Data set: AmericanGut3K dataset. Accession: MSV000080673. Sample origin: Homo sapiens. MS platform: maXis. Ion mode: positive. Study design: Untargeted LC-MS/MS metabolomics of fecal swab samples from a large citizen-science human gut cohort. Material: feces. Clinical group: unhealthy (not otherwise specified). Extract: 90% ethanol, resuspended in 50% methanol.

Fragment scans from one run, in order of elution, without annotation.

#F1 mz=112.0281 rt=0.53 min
#,mass,Int.
1,81.011,59
2,84.016,136
3,90.014,77
4,93.021,1000
5,94.022,71
6,97.022,130
7,99.020,668
8,103.021,51
9,112.029,742

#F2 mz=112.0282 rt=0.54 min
#,mass,Int.
1,84.015,188
2,93.021,451
3,97.021,63
4,99.020,250
5,102.027,76
6,103.026,69
7,105.029,62
8,106.026,51
9,108.026,51
10,112.028,1000

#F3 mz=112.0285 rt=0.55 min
#,mass,Int.
1,75.010,204
2,75.031,60
3,75.047,38
4,82.975,56
5,84.015,204
6,90.015,46
7,93.020,724
8,93.118,38
9,99.021,317
10,103.020,52
11,106.014,68
12,108.026,124
13,112.029,1000

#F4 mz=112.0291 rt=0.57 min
#,mass,Int.
1,83.050,35
2,83.918,62
3,83.942,54
4,84.015,159
5,90.011,65
6,93.021,882
7,99.000,56
8,99.021,369
9,103.022,75
10,106.028,78
11,112.028,1000

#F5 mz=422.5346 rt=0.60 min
#,mass,Int.
1,108.044,189
2,131.003,545
3,164.109,258
4,167.021,235
5,189.006,220
6,193.019,258
7,202.048,280
8,202.087,220
9,204.080,212
10,227.092,189
11,229.926,212
12,245.109,295
13,245.943,311
14,247.931,235
15,250.907,189
16,252.984,227
17,261.147,205
18,269.034,227
19,274.077,242
20,279.012,197
21,313.078,227
22,330.997,288
23,365.953,227
24,376.250,303
25,377.024,1000
26,377.234,235
27,386.476,220
28,397.036,280

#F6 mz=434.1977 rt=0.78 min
#,mass,Int.
1,153.054,656
2,157.018,406
3,164.044,594
4,166.084,937
5,179.013,469
6,182.135,453
7,201.079,469
8,210.148,422
9,216.069,516
10,245.007,469
11,246.134,609
12,266.107,1000
13,270.118,500
14,275.920,422
15,289.901,516
16,291.157,438
17,303.077,500
18,305.049,406
19,332.118,391
20,334.026,391
21,335.134,438
22,339.054,406
23,341.066,1000
24,341.968,485
25,344.058,438
26,361.070,547
27,416.126,609
28,432.180,875

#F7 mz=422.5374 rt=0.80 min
#,mass,Int.
1,114.089,266
2,124.073,210
3,131.000,242
4,141.051,210
5,149.014,1000
6,165.039,218
7,167.020,403
8,179.945,210
9,193.070,202
10,234.011,298
11,246.002,242
12,248.002,363
13,267.938,226
14,269.952,218
15,283.270,387
16,294.154,234
17,328.088,226
18,345.063,242
19,349.012,242
20,360.105,274
21,376.749,258
22,377.016,984
23,377.106,306
24,383.330,226
25,389.958,242
26,397.024,258
27,405.058,210
28,411.947,250

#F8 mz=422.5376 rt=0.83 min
#,mass,Int.
1,118.998,252
2,126.057,217
3,131.001,348
4,149.010,1000
5,165.962,200
6,187.945,209
7,190.047,209
8,191.963,244
9,199.035,261
10,203.068,200
11,217.037,191
12,227.202,200
13,246.922,244
14,253.961,217
15,263.941,287
16,264.845,330
17,271.110,235
18,314.024,304
19,315.157,261
20,326.042,209
21,329.050,200
22,331.081,322
23,340.006,209
24,343.039,261
25,349.181,235
26,377.017,548
27,408.132,191
28,420.209,235

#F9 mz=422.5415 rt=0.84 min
#,mass,Int.
1,86.976,288
2,102.969,195
3,126.062,195
4,131.002,475
5,149.012,1000
6,166.057,254
7,167.091,212
8,182.106,280
9,245.932,203
10,252.161,195
11,283.152,271
12,292.040,246
13,298.008,313
14,329.047,203
15,332.965,339
16,337.115,305
17,342.910,280
18,351.057,305
19,376.745,373
20,377.010,763
21,383.652,280
22,385.452,229
23,403.153,280
24,405.066,271
25,406.077,212
26,407.232,313
27,408.137,220
28,421.028,271

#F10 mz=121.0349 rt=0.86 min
#,mass,Int.
1,103.052,769
2,111.010,1000

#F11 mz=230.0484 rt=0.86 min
#,mass,Int.
1,86.096,127
2,107.937,272
3,110.075,184
4,114.067,177
5,126.054,316
6,141.015,146
7,149.014,184
8,149.079,184
9,154.984,329
10,159.092,171
11,161.035,139
12,165.046,184
13,177.986,253
14,182.955,120
15,184.043,386
16,199.021,253
17,202.062,304
18,205.982,101
19,209.059,222
20,210.092,152
21,212.110,158
22,213.100,184
23,223.003,203
24,230.047,1000

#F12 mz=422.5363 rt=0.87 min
#,mass,Int.
1,86.095,167
2,98.976,117
3,120.080,306
4,131.003,778
5,146.036,156
6,149.012,306
7,164.990,133
8,179.004,206
9,185.947,122
10,205.097,122
11,216.123,150
12,223.044,144
13,248.913,156
14,265.945,133
15,274.065,150
16,277.071,161
17,301.010,139
18,306.110,144
19,310.007,133
20,312.145,133
21,343.914,122
22,351.958,217
23,354.073,161
24,357.135,139
25,376.712,161
26,377.021,1000
27,391.980,133
28,397.029,178

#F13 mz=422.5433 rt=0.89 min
#,mass,Int.
1,98.975,150
2,131.002,419
3,148.076,174
4,149.012,707
5,153.009,162
6,167.028,575
7,172.074,204
8,176.075,150
9,212.918,222
10,229.921,132
11,231.086,210
12,246.913,150
13,247.114,180
14,247.931,216
15,248.057,180
16,261.073,138
17,266.989,150
18,267.940,198
19,268.887,156
20,300.072,156
21,311.121,210
22,365.136,150
23,377.021,1000
24,377.900,210
25,380.862,180
26,386.014,401
27,397.036,222
28,413.995,138

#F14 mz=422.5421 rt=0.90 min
#,mass,Int.
1,84.082,113
2,131.002,247
3,135.070,113
4,139.040,125
5,149.013,368
6,153.003,113
7,167.021,356
8,209.010,117
9,224.985,138
10,246.924,142
11,265.949,121
12,272.132,138
13,286.966,176
14,288.937,134
15,290.924,197
16,317.719,205
17,329.099,121
18,345.063,125
19,347.760,134
20,365.218,117
21,376.090,163
22,377.023,1000
23,380.114,117
24,386.027,343
25,387.026,134
26,393.102,151
27,393.976,155
28,407.146,117

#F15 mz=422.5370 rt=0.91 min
#,mass,Int.
1,109.100,190
2,110.077,202
3,131.002,1000
4,133.002,167
5,149.013,661
6,155.079,155
7,158.948,196
8,165.952,250
9,170.968,155
10,240.919,202
11,245.934,155
12,247.933,161
13,248.982,196
14,253.037,208
15,264.055,208
16,298.066,161
17,310.931,167
18,312.896,161
19,327.999,196
20,330.006,262
21,331.947,226
22,339.009,226
23,350.012,167
24,376.775,345
25,377.016,982
26,379.106,173
27,380.353,214
28,394.944,208

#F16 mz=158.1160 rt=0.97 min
#,mass,Int.
1,99.019,49
2,103.024,29
3,106.992,41
4,112.028,1000
5,112.113,184
6,114.127,33
7,121.035,250
8,123.976,33
9,125.005,152
10,126.951,37
11,132.955,29
12,132.985,28
13,133.982,33
14,158.119,89

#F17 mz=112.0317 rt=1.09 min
#,mass,Int.
1,75.008,126
2,84.014,126
3,90.015,83
4,93.021,1000
5,93.085,39
6,94.035,39
7,97.021,51
8,99.020,654
9,102.026,75
10,112.029,450

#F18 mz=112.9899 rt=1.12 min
#,mass,Int.
1,75.015,109
2,79.895,109
3,82.981,76
4,84.017,338
5,90.014,227
6,91.012,100
7,93.021,1000
8,99.020,583
9,99.977,76
10,100.943,112
11,108.026,106

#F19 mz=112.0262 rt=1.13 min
#,mass,Int.
1,81.010,53
2,82.985,51
3,84.016,326
4,88.998,59
5,90.016,134
6,93.021,845
7,94.019,36
8,97.023,47
9,99.020,664
10,100.984,25
11,102.025,93
12,103.023,91
13,107.016,37
14,112.028,1000

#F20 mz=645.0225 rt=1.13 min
#,mass,Int.
1,164.070,237
2,196.194,282
3,199.064,178
4,209.023,163
5,236.025,207
6,295.121,156
7,321.052,185
8,326.114,230
9,331.100,141
10,331.987,156
11,375.096,156
12,392.961,133
13,430.043,141
14,448.960,274
15,464.058,193
16,528.369,178
17,535.899,230
18,551.076,126
19,555.021,185
20,597.205,133
21,643.238,652
22,645.016,1000

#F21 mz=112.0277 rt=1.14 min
#,mass,Int.
1,75.012,34
2,82.980,69
3,84.017,222
4,84.047,23
5,86.976,27
6,90.015,123
7,93.021,1000
8,94.025,29
9,94.955,21
10,97.026,25
11,99.021,366
12,102.023,35
13,112.028,885

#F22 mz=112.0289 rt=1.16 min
#,mass,Int.
1,75.010,94
2,78.017,36
3,81.009,36
4,84.015,258
5,90.014,26
6,93.021,762
7,97.011,40
8,97.023,40
9,99.021,456
10,100.021,35
11,102.025,118
12,103.022,51
13,106.026,75
14,108.956,34
15,109.020,82
16,112.029,1000

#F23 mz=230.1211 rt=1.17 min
#,mass,Int.
1,95.050,155
2,114.101,281
3,116.069,165
4,130.068,301
5,132.098,359
6,139.087,437
7,149.017,165
8,149.038,155
9,156.998,340
10,163.029,281
11,168.998,184
12,169.071,262
13,182.924,243
14,203.030,320
15,205.985,184
16,206.105,311
17,206.989,233
18,209.059,1000
19,210.063,214
20,212.994,379
21,214.081,204
22,215.090,204
23,216.041,252
24,216.993,272
25,217.957,243
26,230.122,563

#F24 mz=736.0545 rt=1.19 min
#,mass,Int.
1,115.036,111
2,148.997,50
3,179.007,50
4,247.079,63
5,262.154,61
6,314.105,63
7,318.968,65
8,336.013,50
9,367.123,52
10,376.022,52
11,377.009,131
12,387.006,65
13,420.077,57
14,455.992,55
15,475.985,52
16,482.909,59
17,531.072,83
18,542.058,61
19,569.040,52
20,576.422,70
21,602.029,79
22,622.025,264
23,623.038,81
24,635.975,61
25,637.980,92
26,644.012,1000
27,645.010,225
28,664.126,74

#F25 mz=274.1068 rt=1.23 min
#,mass,Int.
1,117.052,56
2,133.063,91
3,133.966,88
4,145.017,50
5,146.967,81
6,156.054,78
7,157.133,116
8,161.071,75
9,164.052,81
10,182.017,91
11,182.956,66
12,183.064,97
13,188.068,75
14,189.011,81
15,192.936,106
16,203.137,56
17,208.003,50
18,214.027,81
19,218.995,84
20,226.050,94
21,229.108,50
22,244.056,84
23,258.074,69
24,259.087,166
25,274.107,1000

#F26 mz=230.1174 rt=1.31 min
#,mass,Int.
1,87.054,54
2,99.078,51
3,142.098,67
4,143.113,67
5,148.072,65
6,154.983,132
7,164.951,45
8,171.070,141
9,174.990,67
10,178.999,71
11,187.998,42
12,196.071,45
13,199.011,145
14,200.002,40
15,201.070,38
16,209.060,190
17,215.094,259
18,216.106,58
19,224.045,56
20,230.116,1000

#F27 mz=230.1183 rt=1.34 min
#,mass,Int.
1,86.096,159
2,108.046,67
3,122.073,69
4,125.019,59
5,129.106,47
6,135.022,49
7,142.979,39
8,166.050,43
9,168.999,61
10,173.001,47
11,184.122,57
12,184.932,63
13,193.050,45
14,199.010,39
15,200.010,55
16,200.071,301
17,201.061,59
18,209.058,204
19,211.008,31
20,215.092,281
21,230.115,1000

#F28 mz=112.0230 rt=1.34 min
#,mass,Int.
1,74.976,46
2,75.012,53
3,75.050,54
4,83.094,36
5,84.014,84
6,89.998,54
7,90.017,183
8,93.021,1000
9,94.026,69
10,99.020,432
11,102.021,73
12,103.023,130
13,104.125,56
14,106.031,54

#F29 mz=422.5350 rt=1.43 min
#,mass,Int.
1,84.083,236
2,98.977,504
3,112.984,285
4,131.002,870
5,149.012,959
6,150.016,276
7,167.020,829
8,206.970,228
9,228.908,211
10,232.928,219
11,279.930,260
12,284.138,252
13,309.917,285
14,309.953,390
15,325.969,211
16,327.038,244
17,328.920,333
18,329.963,358
19,363.975,244
20,373.969,455
21,376.131,309
22,376.365,309
23,376.396,309
24,377.013,1000
25,379.091,342
26,386.021,984
27,413.993,252
28,420.196,244

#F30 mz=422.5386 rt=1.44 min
#,mass,Int.
1,101.068,137
2,123.070,161
3,131.001,664
4,149.012,571
5,153.004,185
6,171.079,127
7,185.028,137
8,185.904,137
9,223.051,244
10,228.913,146
11,241.047,137
12,243.944,132
13,244.133,146
14,247.932,229
15,251.113,161
16,267.943,356
17,286.107,137
18,289.944,190
19,323.893,132
20,330.040,141
21,343.062,141
22,376.761,137
23,377.018,1000
24,384.035,141
25,385.076,171
26,386.021,380
27,414.872,185
28,415.976,234

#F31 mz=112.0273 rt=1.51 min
#,mass,Int.
1,75.010,73
2,82.981,27
3,83.998,31
4,84.014,81
5,90.017,99
6,93.021,1000
7,97.011,35
8,98.990,38
9,99.021,294
10,102.027,31
11,106.027,33
12,107.032,41
13,112.028,664

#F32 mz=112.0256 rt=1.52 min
#,mass,Int.
1,75.012,129
2,84.016,302
3,85.970,22
4,90.016,89
5,93.020,746
6,96.008,25
7,97.025,47
8,99.020,322
9,106.029,115
10,106.961,43
11,108.024,69
12,112.028,1000

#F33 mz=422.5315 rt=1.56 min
#,mass,Int.
1,131.002,233
2,134.994,167
3,147.111,260
4,148.086,160
5,149.010,433
6,149.085,167
7,153.009,193
8,155.985,273
9,165.940,173
10,167.006,193
11,204.963,247
12,223.045,293
13,244.919,187
14,245.939,180
15,255.047,180
16,269.003,187
17,272.874,187
18,303.940,187
19,328.094,167
20,329.034,247
21,332.864,227
22,339.980,187
23,376.710,247
24,377.016,1000
25,386.040,253
26,389.217,173
27,398.934,193
28,405.292,213

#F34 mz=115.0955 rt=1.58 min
#,mass,Int.
1,77.040,284
2,83.094,346
3,86.010,469
4,97.974,420
5,101.019,494
6,115.096,1000

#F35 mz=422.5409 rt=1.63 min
#,mass,Int.
1,131.000,162
2,149.014,1000
3,153.002,178
4,167.027,216
5,172.070,243
6,180.087,178
7,199.981,189
8,205.078,184
9,216.063,162
10,227.030,243
11,274.932,151
12,274.998,146
13,275.086,157
14,299.081,162
15,304.111,157
16,313.935,200
17,316.939,303
18,318.994,162
19,327.078,168
20,327.116,146
21,331.961,260
22,353.957,141
23,375.969,135
24,377.020,616
25,378.002,162
26,385.084,195
27,386.036,227
28,420.167,238

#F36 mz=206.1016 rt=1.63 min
#,mass,Int.
1,88.001,55
2,115.037,68
3,116.043,62
4,118.062,55
5,123.078,53
6,135.091,62
7,142.062,51
8,143.072,57
9,144.084,88
10,146.063,569
11,147.063,94
12,153.093,40
13,155.064,42
14,159.093,37
15,160.996,77
16,161.028,37
17,164.090,44
18,170.060,178
19,171.066,83
20,188.072,1000
21,189.079,158
22,196.066,75
23,206.100,57

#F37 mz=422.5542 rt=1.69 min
#,mass,Int.
1,120.066,347
2,131.001,840
3,149.016,1000
4,149.950,413
5,153.000,360
6,167.026,933
7,187.098,453
8,187.148,347
9,188.087,347
10,190.986,347
11,226.009,360
12,227.097,347
13,243.932,333
14,244.155,333
15,245.934,480
16,260.040,400
17,276.152,347
18,330.085,373
19,332.182,333
20,332.927,467
21,333.084,493
22,344.994,413
23,352.027,787
24,377.016,747
25,378.026,333
26,386.000,653
27,393.974,373
28,415.980,373

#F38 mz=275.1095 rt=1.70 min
#,mass,Int.
1,90.055,30
2,143.080,24
3,151.060,33
4,157.046,27
5,157.092,27
6,159.006,29
7,160.039,32
8,173.073,29
9,181.061,20
10,187.121,38
11,199.988,32
12,200.079,23
13,205.038,21
14,212.144,42
15,215.080,21
16,220.862,22
17,227.099,21
18,228.098,29
19,231.083,46
20,232.205,29
21,235.050,20
22,238.015,36
23,241.052,33
24,256.092,45
25,259.115,63
26,273.165,20
27,275.111,1000

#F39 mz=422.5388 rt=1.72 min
#,mass,Int.
1,93.057,277
2,115.037,302
3,118.997,286
4,130.085,210
5,149.014,1000
6,167.024,899
7,189.966,311
8,205.036,210
9,241.938,202
10,242.918,227
11,246.922,353
12,269.933,202
13,274.933,219
14,309.985,202
15,311.948,361
16,318.092,202
17,366.916,219
18,373.968,219
19,376.756,235
20,377.021,756
21,377.233,244
22,377.267,319
23,386.033,260
24,390.176,227
25,397.950,244
26,407.180,219
27,413.968,412
28,416.969,269

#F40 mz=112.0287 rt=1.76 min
#,mass,Int.
1,75.009,29
2,75.042,25
3,82.985,23
4,84.015,280
5,90.016,263
6,93.021,836
7,94.020,59
8,97.018,30
9,99.022,625
10,100.022,32
11,106.025,23
12,112.028,1000

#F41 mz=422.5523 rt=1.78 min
#,mass,Int.
1,131.001,596
2,140.076,414
3,149.012,817
4,161.058,260
5,167.023,952
6,177.951,279
7,211.033,336
8,224.035,289
9,238.991,250
10,245.941,346
11,247.928,269
12,252.934,452
13,253.045,308
14,288.993,308
15,289.948,240
16,304.801,510
17,327.000,260
18,345.135,317
19,349.914,327
20,356.082,327
21,360.071,461
22,376.665,289
23,377.019,1000
24,397.029,260
25,403.868,269
26,404.237,289
27,413.158,279
28,420.262,250

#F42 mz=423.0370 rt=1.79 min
#,mass,Int.
1,91.035,202
2,114.066,287
3,131.961,186
4,138.065,217
5,149.012,457
6,167.024,225
7,177.106,240
8,193.083,209
9,204.974,194
10,209.129,287
11,212.917,194
12,224.048,186
13,229.921,411
14,245.936,225
15,246.076,279
16,251.141,240
17,251.994,209
18,281.046,217
19,290.926,426
20,292.916,202
21,306.117,233
22,306.165,217
23,333.008,194
24,353.396,279
25,369.005,209
26,376.429,209
27,377.019,1000
28,420.161,279

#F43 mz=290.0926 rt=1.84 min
#,mass,Int.
1,81.034,363
2,86.096,379
3,129.103,333
4,139.033,500
5,144.075,409
6,144.098,394
7,147.115,424
8,155.015,348
9,166.086,333
10,177.058,303
11,187.153,727
12,212.986,757
13,213.102,363
14,214.891,379
15,220.947,242
16,227.082,242
17,245.066,363
18,245.154,500
19,246.087,333
20,247.090,636
21,257.078,242
22,261.075,545
23,262.031,454
24,272.152,318
25,273.094,303
26,287.927,303
27,288.127,273
28,290.089,1000

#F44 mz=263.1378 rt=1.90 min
#,mass,Int.
1,123.023,23
2,137.036,34
3,137.062,28
4,148.114,21
5,149.011,36
6,165.051,23
7,220.113,26
8,226.066,35
9,233.121,21
10,245.088,23
11,261.131,1000

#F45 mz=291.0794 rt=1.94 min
#,mass,Int.
1,95.051,67
2,119.053,71
3,137.063,86
4,140.084,74
5,140.983,71
6,144.049,86
7,147.083,67
8,147.116,83
9,160.077,69
10,176.959,76
11,183.088,67
12,188.121,71
13,189.080,88
14,201.086,95
15,221.060,138
16,222.069,71
17,231.083,114
18,232.103,78
19,239.076,102
20,246.246,76
21,247.054,90
22,248.035,69
23,249.036,107
24,251.081,104
25,274.104,93
26,275.178,76
27,289.009,76
28,289.090,1000

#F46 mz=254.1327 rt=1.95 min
#,mass,Int.
1,89.061,746
2,90.063,67
3,103.039,600
4,107.074,40
5,119.072,98
6,120.080,43
7,121.088,176
8,131.072,243
9,132.071,86
10,133.085,683
11,147.065,125
12,151.099,182
13,158.120,41
14,163.096,167
15,164.984,87
16,168.985,46
17,177.004,43
18,177.111,160
19,195.069,48
20,207.125,481
21,208.126,59
22,210.106,40
23,214.096,46
24,224.038,38
25,235.120,87
26,239.148,1000
27,240.940,44
28,249.052,59

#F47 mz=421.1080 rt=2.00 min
#,mass,Int.
1,86.097,130
2,112.988,141
3,131.002,411
4,131.083,297
5,149.017,389
6,156.075,141
7,167.024,292
8,172.089,216
9,201.118,151
10,219.074,184
11,224.140,157
12,227.989,135
13,243.020,157
14,254.989,184
15,255.096,168
16,258.964,130
17,261.020,184
18,283.908,168
19,291.101,195
20,300.149,222
21,317.027,151
22,365.054,151
23,374.173,135
24,376.211,151
25,377.018,406
26,403.071,243
27,419.191,141
28,421.108,1000

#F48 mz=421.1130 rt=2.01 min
#,mass,Int.
1,126.053,48
2,131.003,100
3,149.014,69
4,168.048,48
5,181.092,69
6,183.120,60
7,185.954,57
8,188.074,78
9,196.222,55
10,214.091,50
11,220.105,52
12,228.106,50
13,234.111,57
14,246.933,69
15,281.134,48
16,289.936,53
17,294.034,52
18,328.979,50
19,329.948,64
20,348.005,59
21,360.201,53
22,375.161,52
23,377.015,217
24,386.018,142
25,406.151,57
26,418.304,55
27,419.199,89
28,421.112,1000

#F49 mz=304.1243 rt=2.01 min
#,mass,Int.
1,80.059,265
2,125.015,345
3,142.089,283
4,143.069,230
5,151.036,292
6,154.037,425
7,168.098,549
8,185.166,558
9,188.105,274
10,191.110,239
11,199.105,248
12,204.068,274
13,205.075,407
14,213.159,389
15,230.126,265
16,231.150,265
17,244.093,363
18,244.145,372
19,246.128,283
20,247.062,248
21,259.065,283
22,267.138,310
23,283.175,301
24,301.138,292
25,302.099,549
26,302.141,1000
27,302.210,310
28,304.124,734

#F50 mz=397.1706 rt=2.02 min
#,mass,Int.
1,107.085,66
2,120.074,85
3,125.026,73
4,130.999,78
5,160.075,68
6,163.069,80
7,176.070,68
8,188.102,73
9,188.129,78
10,202.086,68
11,214.080,68
12,228.976,80
13,237.137,88
14,243.091,97
15,280.121,83
16,294.147,88
17,295.128,85
18,305.155,175
19,310.159,71
20,315.090,83
21,321.040,80
22,336.956,107
23,338.688,78
24,340.147,112
25,362.057,83
26,378.201,102
27,395.177,75
28,397.168,1000

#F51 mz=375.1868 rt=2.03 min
#,mass,Int.
1,86.096,1000
2,87.100,171
3,149.057,96
4,155.116,135
5,169.056,150
6,173.128,106
7,179.085,137
8,186.086,124
9,187.068,168
10,189.123,285
11,207.049,96
12,218.079,111
13,247.050,109
14,254.151,409
15,258.138,130
16,272.158,391
17,276.157,171
18,282.144,402
19,283.149,127
20,288.149,124
21,300.153,415
22,301.062,290
23,305.164,132
24,327.101,104
25,358.667,98
26,365.695,111
27,373.133,238
28,373.196,163
